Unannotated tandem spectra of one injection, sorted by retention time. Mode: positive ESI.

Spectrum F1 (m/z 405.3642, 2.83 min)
59.0629	70
194.9296	2
195.0370	5
212.9385	3
238.9125	4
405.3666	100

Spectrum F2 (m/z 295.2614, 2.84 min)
59.0665	3
69.0726	5
81.0714	6
95.0883	5
97.1049	7
116.9677	45
119.0853	5
134.9774	8
149.1362	4
152.9896	7
195.0359	81
237.0834	100
245.2250	13
263.2352	22
295.2596	9

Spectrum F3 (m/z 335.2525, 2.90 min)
59.0620	4
98.9754	2
116.9654	3
135.0828	1
163.0745	2
181.0830	5
181.0939	2
195.0393	6
216.9521	3
232.9556	1
256.9638	12
274.9726	7
275.0062	3
300.2211	2
314.9849	2
318.2621	3
332.9966	1
335.2537	100

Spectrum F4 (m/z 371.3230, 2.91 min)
59.0626	100
116.9676	51
129.0546	7
134.9780	10
184.8595	5
195.0358	90
232.9785	15
268.9452	9
293.0027	15
311.0011	23
326.3291	7
329.0031	29
353.0446	6
353.2961	6
354.3071	7
354.3480	18
355.0652	10
371.3194	44

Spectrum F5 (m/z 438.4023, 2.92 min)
59.0622	7
89.0595	14
133.0860	15
149.0225	10
151.0994	4
177.1137	13
195.0332	12
195.1234	7
239.1484	100
256.9657	13
257.9743	9
271.9684	4
275.9922	3
421.3373	9
421.3535	38

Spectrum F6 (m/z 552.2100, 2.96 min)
161.0955	52
266.9991	13
267.0340	21
281.0508	28
283.0296	17
285.0495	16
341.0173	13
355.0674	100
357.0797	26
371.1026	14
373.0801	8
375.0966	12
429.0882	16
445.1172	20
511.1601	7
517.1716	30
535.1739	10
552.2097	34

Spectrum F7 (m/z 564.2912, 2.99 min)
161.9661	7
179.9704	6
184.0684	3
355.0635	7
355.1024	3
370.3841	6
443.2202	56
460.0497	3
460.4342	3
461.2359	23
504.2722	100
522.2693	6
522.2928	11
528.1957	3
529.1383	6
547.1561	16
547.2946	3
564.2991	34

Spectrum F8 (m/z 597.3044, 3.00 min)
59.0631	61
60.0671	2
455.1376	4
562.1486	3
597.3059	100

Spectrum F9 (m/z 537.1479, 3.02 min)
73.0485	4
207.0318	6
223.0637	24
225.0424	4
266.9980	27
281.0512	26
285.0089	7
297.0812	5
299.0632	4
355.0696	100
371.0999	99
481.1562	8
519.1371	4
537.1525	3

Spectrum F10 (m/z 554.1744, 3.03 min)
73.0489	5
207.0321	15
223.0634	58
225.0423	9
266.9989	28
268.9779	5
281.0509	39
285.0091	11
297.0821	14
299.0612	9
341.0172	7
355.0688	100
371.0997	73
429.0873	5
445.1182	6
519.1367	9
537.1478	11
554.1736	16

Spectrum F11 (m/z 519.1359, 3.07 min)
73.0498	6
147.0635	8
149.0441	6
221.0927	4
248.9877	5
265.0215	10
281.0497	100
299.0621	28
326.9639	19
341.0014	4
341.0241	6
415.0362	27
503.1046	33
519.1371	52

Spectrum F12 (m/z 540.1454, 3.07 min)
223.0626	16
224.0617	13
281.0505	24
283.0317	16
284.0511	13
341.0196	17
357.0685	18
358.0702	39
372.1027	36
373.0955	32
374.1023	40
400.9864	61
415.0369	13
431.0704	18
489.0595	22
505.0841	100
523.0916	42
523.1159	13

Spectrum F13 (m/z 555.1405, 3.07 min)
207.0325	12
208.0321	7
223.0634	41
224.0642	27
225.0424	7
266.9990	22
267.9994	20
281.0511	27
282.0518	28
285.0089	7
297.0821	7
298.0817	8
355.0695	58
356.0701	100
371.1003	58
372.1012	92
520.1357	8
538.1479	13

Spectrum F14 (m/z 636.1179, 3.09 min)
197.0791	5
384.9553	21
402.9618	11
428.0551	3
446.9682	28
462.9997	52
464.9792	19
481.0071	8
525.0134	100
541.0448	79
543.0229	5
559.0631	3
576.0902	30
601.0771	16
619.0894	3
636.1188	23

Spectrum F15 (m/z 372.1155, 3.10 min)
73.0483	10
74.0500	4
251.9658	12
266.0199	4
266.9975	14
267.9992	36
268.9759	4
269.9790	7
282.0515	7
285.0058	5
286.0099	7
355.0671	5
355.1072	4
356.0691	100

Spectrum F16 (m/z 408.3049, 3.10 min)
81.0209	14
108.0415	6
133.0877	4
149.0236	8
192.1391	9
195.1179	5
206.1503	12
221.1737	53
225.0597	4
248.1578	5
250.1773	100
266.1701	28
362.3014	26
391.3335	3
406.2874	3
408.3041	60

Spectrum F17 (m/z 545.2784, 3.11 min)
119.0863	5
165.0315	9
183.0415	22
229.0009	36
379.1046	8
417.1490	3
435.1659	100
529.1237	3
545.2774	29

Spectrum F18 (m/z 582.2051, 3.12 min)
159.1191	2
177.1261	20
195.0350	2
223.0624	4
281.0509	5
297.0822	5
299.0585	1
355.0628	4
371.1006	32
389.1016	7
389.1190	4
547.1179	1
565.1647	5
582.2035	100

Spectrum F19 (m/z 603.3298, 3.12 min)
59.0617	6
135.0645	1
355.0645	14
435.1766	3
490.0339	9
490.0527	9
545.2610	6
558.9848	4
603.3323	100

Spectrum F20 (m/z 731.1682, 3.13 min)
116.9782	6
152.9908	3
195.0348	100
219.1733	5
731.1697	31

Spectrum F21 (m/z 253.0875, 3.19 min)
59.0627	38
116.9678	66
134.9783	6
195.0351	100
253.0876	12

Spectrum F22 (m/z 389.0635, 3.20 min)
116.9679	29
134.9777	4
195.0356	100
329.2406	3
371.0525	20
389.0630	8

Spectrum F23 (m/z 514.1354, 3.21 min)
73.0478	4
75.0283	3
135.0623	53
197.0772	22
324.9850	10
329.0145	12
341.0167	27
342.9982	11
359.0261	15
387.0000	13
401.0497	5
403.0325	100
419.0615	36
421.0437	20
465.0516	5
479.0977	56
497.1081	26
514.1368	24

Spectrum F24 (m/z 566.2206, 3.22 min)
133.0637	5
161.0963	76
207.0291	4
223.0639	23
233.1323	4
266.9970	10
281.0504	100
285.0176	3
297.0798	34
299.0620	54
355.0683	61
357.0656	4
371.0996	33
372.0549	6
389.1111	31
531.1511	5
531.1821	9
566.2222	55

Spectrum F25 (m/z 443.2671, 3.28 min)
279.0786	4
281.0598	5
309.2103	28
323.2251	100
324.2279	3
327.2194	6
341.2349	38
383.2439	26
401.2487	8
443.2621	23

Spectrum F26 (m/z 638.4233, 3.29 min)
59.0634	38
197.0783	3
385.9539	4
386.9514	6
404.9578	3
448.9617	7
464.0007	5
464.9946	15
466.9817	7
518.2517	3
525.0266	3
527.0123	32
543.0422	21
582.2489	3
603.0794	26
621.0914	10
621.3185	4
638.4243	100

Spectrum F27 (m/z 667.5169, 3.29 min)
309.2085	20
323.2237	62
327.2197	10
341.2341	27
359.2354	6
383.2464	8
607.2339	3
607.4926	48
625.5106	12
626.1031	5
667.5169	100

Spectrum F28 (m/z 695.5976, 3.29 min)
59.0641	10
217.0179	8
351.3072	100
411.0443	13
580.5474	5
635.4957	8
695.5875	23

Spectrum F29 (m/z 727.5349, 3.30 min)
309.2080	13
323.2262	18
327.2200	6
341.2366	11
383.2493	10
443.2668	26
607.4914	20
625.5117	3
667.5151	100
727.5400	11

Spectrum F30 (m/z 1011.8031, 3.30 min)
443.2708	4
667.5122	100
685.5319	3
727.5330	12
951.7114	7
951.7775	8
951.8036	4
1011.7999	33

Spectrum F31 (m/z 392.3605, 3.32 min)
59.0629	100
109.0704	6
149.0226	14
150.0281	11
204.1906	14
234.2040	38
245.1176	4
250.1943	5
271.9360	8
289.9523	7
351.3088	36

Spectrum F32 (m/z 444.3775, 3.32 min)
59.0629	94
310.2136	4
323.2220	9
324.2288	15
342.2319	7
384.2549	4
444.3776	100

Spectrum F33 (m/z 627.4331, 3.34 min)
59.0637	21
162.0969	7
258.1754	5
282.9656	8
327.9529	9
342.0221	7
356.0684	5
429.0888	8
432.0618	14
433.2800	89
505.1713	6
507.2034	6
507.2198	16
521.2053	7
523.1815	36
523.2604	20
567.2094	14
627.4315	100

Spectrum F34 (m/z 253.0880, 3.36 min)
59.0631	36
88.9369	4
114.9533	4
116.9681	76
134.9793	4
195.0351	100
253.0897	8

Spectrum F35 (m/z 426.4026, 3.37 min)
59.0633	46
101.0660	3
190.1597	2
325.2301	9
391.3542	10
408.3222	3
409.3210	10
409.3624	14
409.4066	10
426.3970	100

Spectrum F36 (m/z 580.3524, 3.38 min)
116.9685	9
184.0691	5
195.0355	100
247.1200	6
265.1138	9
281.0519	7
285.0152	6
355.0698	22
357.0676	3
401.9803	5
545.1632	8
562.3510	4
562.4082	11
563.1696	10
580.3472	17

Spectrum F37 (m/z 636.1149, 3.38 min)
135.0641	7
197.0786	9
384.9544	28
388.9821	15
402.9584	7
441.9755	8
446.9691	32
450.9910	11
462.9980	47
464.9822	22
525.0138	100
541.0421	71
543.0311	14
601.0385	11
601.0818	69
618.0079	9
619.1011	9
636.1225	53

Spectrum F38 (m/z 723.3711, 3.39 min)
59.0634	7
195.0362	10
229.1214	14
353.1913	35
581.2371	45
637.2847	100
637.3273	47
663.0497	84
723.3647	67

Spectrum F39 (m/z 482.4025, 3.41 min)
133.0835	5
177.1110	5
207.0323	50
209.0129	6
223.0628	100
225.0551	71
243.0683	7
265.0153	8
281.0519	86
283.1726	24
297.0800	68
299.0616	18
373.1065	5
465.1210	16
465.3757	5
482.4037	39

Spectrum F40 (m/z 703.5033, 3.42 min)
133.0877	4
177.1129	6
297.0738	2
540.1230	29
583.2058	4
599.2009	4
617.1797	2
643.2239	5
643.3084	16
643.3421	12
650.1886	2
661.2928	3
661.3223	28
662.2877	17
662.3093	2
686.3053	6
694.9829	13
703.5043	100

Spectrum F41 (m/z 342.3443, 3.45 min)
59.0631	100
59.0856	4
180.9785	3
196.9875	4
284.2945	17
301.0745	6
325.3076	16
342.3416	46

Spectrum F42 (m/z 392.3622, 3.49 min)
59.0628	100
149.0211	48
150.0264	23
163.0752	7
167.0343	9
256.2612	10
271.9434	10
331.9798	6
392.3565	61

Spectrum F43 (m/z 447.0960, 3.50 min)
59.0627	20
116.9677	10
195.0373	100
207.0296	22
223.0603	47
225.0419	25
253.0842	55
253.0952	27
254.9818	30
282.9580	15
284.9568	12
298.9593	12
298.9727	26
341.0025	8
341.0148	44
371.0695	48
429.0664	14
429.0901	33

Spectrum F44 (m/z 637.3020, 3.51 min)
337.0215	5
384.9500	7
385.9495	13
446.9730	10
447.9634	20
462.9958	11
463.9981	45
465.9823	11
482.0065	8
525.0059	19
525.1747	5
526.0151	72
541.0516	10
542.0400	58
544.0184	4
581.2382	20
602.0717	11
637.3093	100

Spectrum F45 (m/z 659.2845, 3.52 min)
59.0631	1
326.9666	1
327.9575	1
416.0308	2
463.0355	1
479.0855	4
490.0504	3
494.9347	1
508.9081	2
547.1107	12
552.1115	3
552.9741	2
597.2800	3
624.1631	4
659.2845	100

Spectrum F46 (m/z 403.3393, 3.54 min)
81.0743	6
97.0989	6
238.9401	9
240.9448	5
254.9417	15
254.9562	7
282.9500	8
282.9695	32
298.9389	5
316.9971	5
342.9586	31
342.9858	14
385.3296	100
386.3437	12
403.3364	26

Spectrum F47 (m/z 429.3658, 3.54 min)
59.0627	100
147.0607	7
149.0441	6
193.0186	7
193.0597	3
195.0264	13
195.0464	5
268.9525	6
324.9833	6
341.0130	30
359.0239	25
371.0650	22
429.3639	80

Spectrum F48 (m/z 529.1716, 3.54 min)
113.0959	7
223.0647	8
224.0649	6
266.9965	10
285.0073	5
326.9627	5
327.9655	15
328.9608	24
329.9607	31
344.0100	8
355.0710	40
362.9672	6
417.0310	28
418.0341	100
433.0691	9
434.0636	37
494.1006	6
529.1668	15

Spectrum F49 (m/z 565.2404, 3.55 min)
195.0348	36
223.0573	5
266.9988	15
267.9963	20
285.0105	6
310.9844	5
329.0066	6
355.0701	41
356.0680	100
371.0533	44
453.1213	8
509.1893	4
530.1733	87
532.1436	5
532.1650	4
548.1797	44
548.2151	4
565.2441	33

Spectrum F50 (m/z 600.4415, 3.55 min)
133.0617	2
177.0903	36
177.1142	3
355.0702	16
356.0689	2
415.2185	4
415.2609	4
432.2594	4
460.9506	1
474.9969	3
475.0110	11
475.0384	5
493.0095	6
532.2789	4
541.3315	3
548.9978	4
565.1076	6
600.4448	100

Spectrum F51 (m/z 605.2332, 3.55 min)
59.0629	35
215.1469	8
217.0123	21
341.0283	8
355.0625	6
355.0824	14
356.0743	21
378.8119	6
397.0173	6
411.0294	13
431.0968	9
438.9006	6
605.2395	100

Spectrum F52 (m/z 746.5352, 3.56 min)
59.0593	1
133.0687	3
133.0799	2
177.0891	16
177.1143	1
547.3298	5
711.2386	1
729.2977	4
746.5392	100

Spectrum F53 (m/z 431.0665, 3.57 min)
73.0474	17
116.9659	7
195.0333	20
237.0842	28
255.0381	7
326.9613	69
415.0347	100
431.0714	15

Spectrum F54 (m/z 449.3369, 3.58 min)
59.0624	45
265.0227	15
282.0519	21
322.9318	11
328.9692	45
372.1089	18
391.1572	24
449.3360	100

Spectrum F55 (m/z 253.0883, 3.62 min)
59.0631	39
88.9356	3
116.9679	61
134.9777	5
195.0354	100
253.0894	13

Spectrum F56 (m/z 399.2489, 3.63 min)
57.0757	5
59.0647	7
128.9546	1
149.0198	8
174.9424	5
199.0708	17
256.9667	11
258.9796	4
299.1623	15
299.1829	4
338.9677	35
356.9657	5
356.9877	17
357.0330	2
382.9709	3
399.2460	100

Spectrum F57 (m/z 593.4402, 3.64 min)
59.0632	5
116.9689	5
133.0876	5
133.1039	4
155.1943	3
177.1199	5
195.0314	11
195.0418	6
199.1227	3
399.2567	5
420.0277	7
535.3571	2
576.3415	38
576.3941	2
584.9250	33
593.4390	100

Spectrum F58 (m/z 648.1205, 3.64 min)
73.0461	4
135.0625	29
400.9800	7
458.9776	7
462.9984	10
475.0016	100
493.0197	9
525.0117	4
537.0142	88
553.0461	43
613.0817	36
631.0567	4
631.0988	18
648.1162	35

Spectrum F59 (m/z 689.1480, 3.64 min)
59.0629	72
150.0450	5
476.8969	12
550.0134	13
689.1501	100

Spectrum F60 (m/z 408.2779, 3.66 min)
71.0860	4
133.0862	9
149.0219	100
167.0332	11
195.0390	4
195.1272	9
250.1729	4
261.1517	7
279.1551	16
346.2459	14
348.2546	24
359.1950	7
366.2713	8
373.3138	4
390.2630	4
391.2840	44
391.3342	6
408.2738	80

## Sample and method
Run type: pooled QC
Method: positive ion mode
Dataset: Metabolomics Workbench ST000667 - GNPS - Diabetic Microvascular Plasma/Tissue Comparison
